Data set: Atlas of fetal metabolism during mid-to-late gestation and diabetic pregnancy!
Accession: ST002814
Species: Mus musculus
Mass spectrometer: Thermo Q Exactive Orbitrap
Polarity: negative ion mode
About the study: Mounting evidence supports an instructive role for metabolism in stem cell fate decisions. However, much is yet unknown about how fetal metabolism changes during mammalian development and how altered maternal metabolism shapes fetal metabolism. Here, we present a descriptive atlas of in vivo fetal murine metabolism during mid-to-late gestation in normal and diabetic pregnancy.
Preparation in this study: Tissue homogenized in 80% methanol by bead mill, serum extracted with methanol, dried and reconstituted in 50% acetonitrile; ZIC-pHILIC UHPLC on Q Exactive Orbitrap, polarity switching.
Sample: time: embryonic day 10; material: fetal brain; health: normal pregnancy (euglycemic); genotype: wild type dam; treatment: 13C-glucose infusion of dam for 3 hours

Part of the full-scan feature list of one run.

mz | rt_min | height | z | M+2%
188.938 | 8.72 | 1.7e4 | - | -
136.990 | 8.72 | 1.3e4 | - | -
173.956 | 8.72 | 1.2e4 | - | -
217.988 | 8.77 | 1.6e5 | - | -
172.957 | 8.77 | 1.6e5 | - | -
351.099 | 8.77 | 1.1e5 | - | -
318.978 | 8.77 | 1.0e5 | - | -
201.985 | 8.77 | 9.0e4 | - | -
295.966 | 8.77 | 9.0e4 | - | -
144.966 | 8.77 | 7.6e4 | - | -
180.003 | 8.77 | 7.2e4 | - | -
223.993 | 8.77 | 6.9e4 | - | -
177.039 | 8.77 | 6.3e4 | - | -
195.968 | 8.77 | 6.2e4 | - | -
139.967 | 8.77 | 6.1e4 | - | -
179.990 | 8.77 | 5.4e4 | - | -
160.024 | 8.77 | 5.2e4 | - | -
219.977 | 8.77 | 5.1e4 | - | -
122.966 | 8.77 | 4.8e4 | - | -
239.034 | 8.77 | 4.6e4 | - | -
120.019 | 8.77 | 4.5e4 | - | -
145.031 | 8.77 | 4.3e4 | - | -
260.088 | 8.77 | 3.8e4 | - | -
323.077 | 8.77 | 3.5e4 | - | -
253.049 | 8.77 | 3.0e4 | - | -
140.054 | 8.77 | 3.0e4 | - | -
350.049 | 8.77 | 2.3e4 | - | -
100.039 | 8.77 | 1.7e4 | - | -
336.898 | 8.77 | 1.6e4 | - | -
139.987 | 8.77 | 1.5e4 | - | -
166.956 | 8.77 | 1.5e4 | - | -
193.034 | 8.83 | 1.3e5 | - | -
104.033 | 8.83 | 4.8e4 | - | -
347.039 | 8.83 | 4.6e4 | - | -
167.009 | 8.83 | 4.4e4 | - | -
266.087 | 8.83 | 4.1e4 | - | -
219.061 | 8.83 | 3.5e4 | - | -
123.019 | 8.83 | 3.1e4 | - | -
144.029 | 8.83 | 1.4e4 | - | -
357.947 | 8.89 | 1.7e5 | - | -
141.008 | 8.89 | 2.1e4 | - | -
274.140 | 8.89 | 2.0e4 | - | -
145.036 | 8.89 | 1.9e4 | - | -
335.965 | 8.94 | 1.8e5 | - | -
326.988 | 8.94 | 1.2e5 | - | -
229.011 | 8.94 | 1.1e5 | - | -
194.935 | 8.94 | 9.8e4 | - | -
651.877 | 8.94 | 6.9e4 | - | -
555.863 | 8.94 | 6.7e4 | - | -
280.035 | 8.94 | 2.7e4 | - | -
433.941 | 8.99 | 1.7e5 | - | -
194.977 | 8.99 | 1.7e5 | - | -
629.895 | 8.99 | 1.3e5 | - | -
322.044 | 8.99 | 1.2e5 | - | -
182.008 | 8.99 | 9.3e4 | - | -
277.032 | 8.99 | 9.2e4 | - | -
182.955 | 8.99 | 8.7e4 | - | -
138.018 | 8.99 | 8.5e4 | - | -
194.996 | 8.99 | 6.7e4 | - | -
727.872 | 8.99 | 6.1e4 | - | -
182.933 | 8.99 | 5.3e4 | - | -
176.962 | 8.99 | 3.9e4 | - | -
194.907 | 8.99 | 3.9e4 | - | -
847.830 | 8.99 | 3.4e4 | - | -
78.965 | 8.99 | 3.4e4 | - | -
420.020 | 8.99 | 3.4e4 | - | -
396.000 | 8.99 | 3.0e4 | - | -
431.036 | 8.99 | 2.8e4 | - | -
409.145 | 8.99 | 2.0e4 | - | -
158.924 | 9.05 | 1.8e5 | - | -
220.883 | 9.05 | 1.8e5 | - | -
136.023 | 9.05 | 1.4e5 | - | -
318.860 | 9.05 | 1.4e5 | - | -
238.893 | 9.05 | 1.3e5 | - | -
135.944 | 9.05 | 1.2e5 | - | -
122.905 | 9.05 | 1.0e5 | - | -
182.936 | 9.05 | 1.0e5 | - | -
96.972 | 9.05 | 8.1e4 | - | -
336.870 | 9.05 | 7.4e4 | - | -
96.964 | 9.05 | 5.9e4 | - | -
167.001 | 9.05 | 5.7e4 | - | -
96.962 | 9.05 | 5.6e4 | - | -
398.826 | 9.05 | 5.3e4 | - | -
137.939 | 9.05 | 4.1e4 | - | -
73.231 | 9.05 | 2.9e4 | - | -
434.849 | 9.05 | 2.9e4 | - | -
273.001 | 9.05 | 2.8e4 | - | -
490.880 | 9.05 | 2.6e4 | - | -
182.979 | 9.05 | 2.3e4 | - | -
316.868 | 9.05 | 2.2e4 | - | -
261.028 | 9.05 | 1.9e4 | - | -
200.002 | 9.05 | 1.7e4 | - | -
185.081 | 9.05 | 1.3e4 | - | -
96.980 | 9.10 | 1.5e5 | - | -
96.971 | 9.10 | 1.4e5 | - | -
292.868 | 9.10 | 1.0e5 | - | -
392.904 | 9.10 | 1.0e5 | - | -
706.812 | 9.10 | 8.4e4 | - | -
96.955 | 9.10 | 8.3e4 | - | -
496.862 | 9.10 | 8.2e4 | - | -
182.988 | 9.10 | 7.7e4 | - | -
292.936 | 9.10 | 7.0e4 | - | -
194.953 | 9.10 | 6.8e4 | - | -
398.885 | 9.10 | 5.8e4 | - | -
684.829 | 9.10 | 5.4e4 | - | -
652.754 | 9.10 | 5.3e4 | - | -
300.849 | 9.10 | 5.2e4 | - | -
292.973 | 9.10 | 4.8e4 | - | -
806.751 | 9.10 | 3.4e4 | - | -
184.932 | 9.10 | 3.3e4 | - | -
828.733 | 9.10 | 3.3e4 | - | -
202.872 | 9.10 | 2.9e4 | - | -
139.006 | 9.10 | 2.8e4 | - | -
454.975 | 9.10 | 2.6e4 | - | -
292.855 | 9.10 | 2.5e4 | - | -
298.858 | 9.10 | 2.3e4 | - | -
336.071 | 9.10 | 1.8e4 | - | -
86.023 | 9.10 | 1.1e4 | - | -
195.017 | 9.16 | 1.5e5 | - | -
132.996 | 9.16 | 1.2e5 | - | -
183.029 | 9.16 | 1.0e5 | - | -
182.995 | 9.16 | 8.8e4 | - | -
133.028 | 9.16 | 7.9e4 | - | -
96.981 | 9.16 | 7.7e4 | - | -
133.007 | 9.16 | 7.4e4 | - | -
601.987 | 9.16 | 6.4e4 | - | -
428.856 | 9.16 | 5.4e4 | - | -
132.971 | 9.16 | 4.6e4 | - | -
176.997 | 9.16 | 4.0e4 | - | -
804.788 | 9.16 | 3.4e4 | - | -
722.778 | 9.16 | 3.2e4 | - | -
414.885 | 9.16 | 3.1e4 | - | -
78.976 | 9.16 | 3.0e4 | - | -
132.990 | 9.16 | 2.7e4 | - | -
750.731 | 9.16 | 2.7e4 | - | -
133.999 | 9.16 | 2.5e4 | - | -
826.766 | 9.16 | 2.5e4 | - | -
669.794 | 9.16 | 2.3e4 | - | -
262.032 | 9.16 | 2.3e4 | - | -
512.861 | 9.16 | 2.2e4 | - | -
744.761 | 9.16 | 2.1e4 | - | -
133.022 | 9.16 | 2.1e4 | - | -
511.846 | 9.16 | 1.9e4 | - | -
184.895 | 9.16 | 1.6e4 | - | -
556.828 | 9.16 | 1.6e4 | - | -
423.160 | 9.16 | 1.6e4 | - | -
103.013 | 9.16 | 1.0e4 | - | -
259.022 | 9.21 | 1.1e5 | 1 | -
96.959 | 9.21 | 9.9e4 | - | -
480.981 | 9.21 | 9.8e4 | 1 | -
238.976 | 9.21 | 8.7e4 | - | -
71.012 | 9.21 | 7.6e4 | - | -
624.800 | 9.21 | 7.0e4 | - | -
356.999 | 9.21 | 6.7e4 | - | -
630.818 | 9.21 | 6.6e4 | - | -
730.757 | 9.21 | 5.5e4 | - | -
738.982 | 9.21 | 2.8e4 | - | -
538.818 | 9.21 | 2.5e4 | - | -
448.062 | 9.21 | 2.5e4 | - | -
137.024 | 9.21 | 2.3e4 | - | -
543.028 | 9.21 | 2.1e4 | - | -
328.967 | 9.21 | 1.8e4 | - | -
85.003 | 9.21 | 1.8e4 | - | -
78.965 | 9.21 | 1.7e4 | - | -
699.963 | 9.21 | 1.7e4 | - | -
502.950 | 9.21 | 1.6e4 | - | -
132.973 | 9.27 | 1.5e5 | - | -
534.803 | 9.27 | 1.4e5 | - | -
200.985 | 9.27 | 1.4e5 | - | -
632.780 | 9.27 | 1.2e5 | - | -
412.869 | 9.27 | 9.0e4 | - | -
133.008 | 9.27 | 8.5e4 | - | -
338.988 | 9.27 | 8.4e4 | - | -
367.954 | 9.27 | 7.7e4 | - | -
303.011 | 9.27 | 6.5e4 | 1 | -
572.787 | 9.27 | 4.2e4 | - | -
728.793 | 9.27 | 3.6e4 | - | -
133.975 | 9.27 | 3.2e4 | - | -
293.061 | 9.27 | 2.9e4 | - | -
184.952 | 9.27 | 2.7e4 | - | -
366.950 | 9.27 | 2.6e4 | - | -
308.968 | 9.27 | 2.2e4 | - | -
105.018 | 9.27 | 2.2e4 | - | -
352.913 | 9.27 | 2.0e4 | - | -
254.936 | 9.27 | 1.9e4 | - | -
296.894 | 9.27 | 1.8e4 | - | -
598.784 | 9.27 | 1.6e4 | - | -
96.958 | 9.32 | 1.4e5 | - | -
190.950 | 9.32 | 1.0e5 | - | -
532.842 | 9.32 | 8.4e4 | - | -
504.010 | 9.32 | 7.2e4 | - | -
458.852 | 9.32 | 5.4e4 | - | -
288.928 | 9.32 | 5.1e4 | - | -
526.822 | 9.32 | 4.5e4 | - | -
474.811 | 9.32 | 4.2e4 | - | -
330.878 | 9.32 | 4.2e4 | - | -
374.947 | 9.32 | 3.9e4 | - | -
272.947 | 9.32 | 3.5e4 | - | -
378.886 | 9.32 | 3.3e4 | - | -
436.826 | 9.32 | 2.9e4 | - | -
296.007 | 9.32 | 2.8e4 | - | -
646.785 | 9.32 | 2.2e4 | - | -
552.801 | 9.32 | 2.1e4 | - | -
276.970 | 9.32 | 1.8e4 | - | -
623.969 | 9.32 | 1.5e4 | - | -
316.909 | 9.32 | 1.4e4 | - | -
548.809 | 9.32 | 1.3e4 | - | -
116.906 | 9.32 | 1.2e4 | - | -
352.889 | 9.38 | 1.6e5 | - | -
189.051 | 9.38 | 9.6e4 | - | -
289.032 | 9.38 | 8.8e4 | - | -
434.863 | 9.38 | 8.3e4 | - | -
406.033 | 9.38 | 5.6e4 | - | -
402.967 | 9.38 | 5.0e4 | - | -
198.003 | 9.38 | 4.7e4 | - | -
330.870 | 9.38 | 4.3e4 | - | -
387.009 | 9.38 | 4.3e4 | - | -
326.934 | 9.38 | 3.7e4 | - | -
256.909 | 9.38 | 3.4e4 | - | -
312.977 | 9.38 | 2.6e4 | - | -
135.010 | 9.38 | 2.5e4 | - | -
246.967 | 9.38 | 2.2e4 | - | -
518.818 | 9.38 | 2.2e4 | - | -
410.953 | 9.38 | 2.1e4 | - | -
654.762 | 9.38 | 1.7e4 | - | -
316.953 | 9.38 | 1.7e4 | - | -
438.852 | 9.38 | 1.7e4 | - | -
156.102 | 9.38 | 1.4e4 | - | -
492.822 | 9.38 | 1.3e4 | - | -
377.012 | 9.43 | 1.6e5 | 1 | 21
236.902 | 9.43 | 1.3e5 | - | -
198.917 | 9.43 | 1.0e5 | - | -
394.845 | 9.43 | 9.4e4 | - | -
454.837 | 9.43 | 8.8e4 | - | -
182.956 | 9.43 | 8.1e4 | - | -
255.912 | 9.43 | 4.6e4 | - | -
380.022 | 9.43 | 4.5e4 | - | -
232.902 | 9.43 | 4.2e4 | - | -
411.995 | 9.43 | 3.3e4 | - | -
184.989 | 9.43 | 3.1e4 | - | -
525.992 | 9.43 | 2.3e4 | - | -
574.796 | 9.43 | 2.0e4 | - | -
535.035 | 9.43 | 2.0e4 | - | -
456.846 | 9.43 | 1.9e4 | - | -
146.008 | 9.43 | 1.5e4 | - | -
107.049 | 9.43 | 1.4e4 | - | -
296.868 | 9.43 | 1.4e4 | - | -
156.935 | 9.43 | 1.3e4 | - | -
226.953 | 9.43 | 1.0e4 | - | -
570.063 | 9.48 | 1.4e5 | - | -
426.913 | 9.48 | 8.0e4 | - | -
336.886 | 9.48 | 7.9e4 | - | -
328.936 | 9.48 | 7.6e4 | - | -
184.000 | 9.48 | 6.5e4 | - | -
356.861 | 9.48 | 5.7e4 | - | -
356.954 | 9.48 | 5.3e4 | - | -
282.020 | 9.48 | 5.2e4 | 1 | -
258.977 | 9.48 | 5.0e4 | - | -
304.981 | 9.48 | 4.7e4 | - | -
574.076 | 9.48 | 4.1e4 | - | -
232.893 | 9.48 | 3.8e4 | - | -
134.987 | 9.48 | 3.3e4 | - | -
289.115 | 9.48 | 3.3e4 | - | -
423.021 | 9.48 | 2.9e4 | - | -
326.972 | 9.48 | 2.8e4 | - | -
466.999 | 9.48 | 2.7e4 | - | -
280.909 | 9.48 | 1.9e4 | - | -
256.917 | 9.48 | 1.6e4 | - | -
352.861 | 9.48 | 1.5e4 | - | -
374.871 | 9.48 | 1.3e4 | - | -
183.003 | 9.54 | 1.8e5 | - | -
139.014 | 9.54 | 1.7e5 | - | -
404.013 | 9.54 | 1.4e5 | - | -
308.057 | 9.54 | 1.3e5 | - | -
181.013 | 9.54 | 1.2e5 | - | -
346.947 | 9.54 | 9.3e4 | - | -
415.036 | 9.54 | 7.3e4 | - | -
272.923 | 9.54 | 5.9e4 | - | -
293.968 | 9.54 | 4.4e4 | - | -
280.981 | 9.54 | 3.6e4 | - | -
358.886 | 9.54 | 3.4e4 | - | -
197.019 | 9.54 | 3.2e4 | - | -
364.957 | 9.54 | 3.2e4 | - | -
391.026 | 9.54 | 2.8e4 | - | -
232.979 | 9.54 | 2.4e4 | - | -
203.019 | 9.54 | 2.3e4 | - | -
207.005 | 9.54 | 2.2e4 | - | -
493.999 | 9.54 | 1.9e4 | - | -
417.020 | 9.54 | 1.6e4 | - | -
476.819 | 9.54 | 1.6e4 | - | -
315.879 | 9.54 | 1.4e4 | - | -
418.004 | 9.54 | 1.4e4 | - | -
410.867 | 9.54 | 1.4e4 | - | -
124.006 | 9.59 | 1.3e5 | - | -
603.964 | 9.59 | 1.1e5 | 1 | -
152.001 | 9.59 | 8.3e4 | - | -
511.003 | 9.59 | 4.9e4 | - | -
390.954 | 9.59 | 4.1e4 | - | -
625.945 | 9.59 | 3.9e4 | - | -
647.914 | 9.59 | 3.7e4 | - | -
500.971 | 9.59 | 3.4e4 | - | -
332.890 | 9.59 | 3.4e4 | - | -
298.046 | 9.59 | 3.3e4 | - | -
406.004 | 9.59 | 3.2e4 | - | -
536.068 | 9.59 | 2.7e4 | - | -
197.987 | 9.59 | 2.4e4 | - | -
135.023 | 9.59 | 2.4e4 | - | -
701.941 | 9.59 | 2.3e4 | - | -
425.080 | 9.59 | 2.1e4 | - | -
408.011 | 9.59 | 2.1e4 | - | -
95.024 | 9.59 | 1.9e4 | - | -
252.490 | 9.59 | 1.8e4 | - | -
114.957 | 9.59 | 1.6e4 | - | -
362.050 | 9.65 | 1.6e5 | 1 | 15
314.879 | 9.65 | 1.6e5 | - | -
263.475 | 9.65 | 1.6e5 | 2 | -
426.022 | 9.65 | 1.0e5 | 1 | -
508.997 | 9.65 | 9.5e4 | 1 | -
625.933 | 9.65 | 4.8e4 | 1 | -
370.989 | 9.65 | 4.5e4 | - | -
723.912 | 9.65 | 4.3e4 | - | -
319.043 | 9.65 | 3.9e4 | - | -
201.980 | 9.65 | 3.7e4 | - | -
275.019 | 9.65 | 3.2e4 | - | -
530.966 | 9.65 | 2.5e4 | - | -
460.026 | 9.65 | 2.5e4 | - | -
745.894 | 9.65 | 2.4e4 | - | -
264.473 | 9.65 | 2.3e4 | - | -
182.976 | 9.65 | 1.8e4 | - | -
641.911 | 9.65 | 1.7e4 | - | -
228.996 | 9.65 | 1.7e4 | - | -
133.032 | 9.71 | 1.0e5 | - | -
332.979 | 9.71 | 8.5e4 | 1 | -
178.045 | 9.71 | 7.5e4 | - | -
274.016 | 9.71 | 7.1e4 | - | -
134.036 | 9.71 | 6.7e4 | - | -
388.965 | 9.71 | 2.6e4 | - | -
350.900 | 9.71 | 2.4e4 | - | -
294.994 | 9.71 | 2.3e4 | - | -
310.988 | 9.71 | 2.1e4 | - | -
392.857 | 9.71 | 2.0e4 | - | -
363.019 | 9.71 | 2.0e4 | - | -
549.936 | 9.71 | 1.8e4 | - | -
543.933 | 9.71 | 1.6e4 | - | -
184.984 | 9.77 | 1.6e5 | 1 | -
356.999 | 9.77 | 8.2e4 | - | -
198.987 | 9.77 | 7.6e4 | - | -
265.042 | 9.77 | 6.7e4 | - | -
187.995 | 9.77 | 5.0e4 | - | -
262.032 | 9.77 | 5.0e4 | - | -
180.951 | 9.77 | 4.4e4 | - | -
262.962 | 9.77 | 2.7e4 | - | -
178.902 | 9.77 | 2.5e4 | - | -
742.067 | 9.77 | 2.5e4 | - | -
154.997 | 9.77 | 2.3e4 | - | -
135.070 | 9.77 | 2.3e4 | - | -
373.099 | 9.77 | 1.6e4 | - | -
309.060 | 9.77 | 1.1e4 | - | -
122.023 | 9.77 | 1.1e4 | - | -
173.044 | 9.77 | 1.0e4 | - | -
241.059 | 9.82 | 6.7e4 | - | -
155.008 | 9.82 | 2.8e4 | - | -
215.055 | 9.82 | 2.7e4 | - | -
134.924 | 9.82 | 2.2e4 | - | -
230.996 | 9.82 | 1.6e4 | - | -
236.873 | 9.82 | 1.5e4 | - | -
380.868 | 9.82 | 1.3e4 | - | -
157.061 | 9.82 | 9.5e3 | - | -
461.026 | 9.88 | 1.0e5 | - | -
152.926 | 9.88 | 7.7e4 | - | -
182.955 | 9.88 | 7.4e4 | - | -
443.015 | 9.88 | 6.7e4 | - | -
151.037 | 9.88 | 4.9e4 | - | -
274.140 | 9.88 | 4.8e4 | - | -
325.065 | 9.88 | 4.2e4 | - | -
423.041 | 9.88 | 3.7e4 | - | -
225.014 | 9.88 | 3.6e4 | - | -
96.943 | 9.88 | 3.4e4 | - | -
175.945 | 9.88 | 2.9e4 | - | -
184.951 | 9.88 | 2.3e4 | - | -
349.053 | 9.88 | 2.0e4 | - | -
358.868 | 9.88 | 1.9e4 | - | -
352.851 | 9.88 | 1.7e4 | - | -
112.039 | 9.88 | 1.4e4 | - | -
274.906 | 9.88 | 1.4e4 | - | -
449.997 | 9.88 | 1.1e4 | - | -
178.939 | 9.88 | 1.0e4 | - | -
154.974 | 9.94 | 7.8e4 | - | -
118.997 | 9.94 | 5.4e4 | - | -
326.980 | 9.94 | 4.6e4 | - | -
220.899 | 9.94 | 4.5e4 | - | -
276.895 | 9.94 | 4.2e4 | - | -
286.013 | 9.94 | 4.0e4 | - | -
254.875 | 9.94 | 3.6e4 | - | -
428.015 | 9.94 | 2.7e4 | - | -
356.897 | 9.94 | 2.7e4 | - | -
149.008 | 9.94 | 2.7e4 | - | -
316.887 | 9.94 | 2.3e4 | - | -
136.014 | 9.94 | 2.2e4 | - | -
184.060 | 9.94 | 2.1e4 | - | -
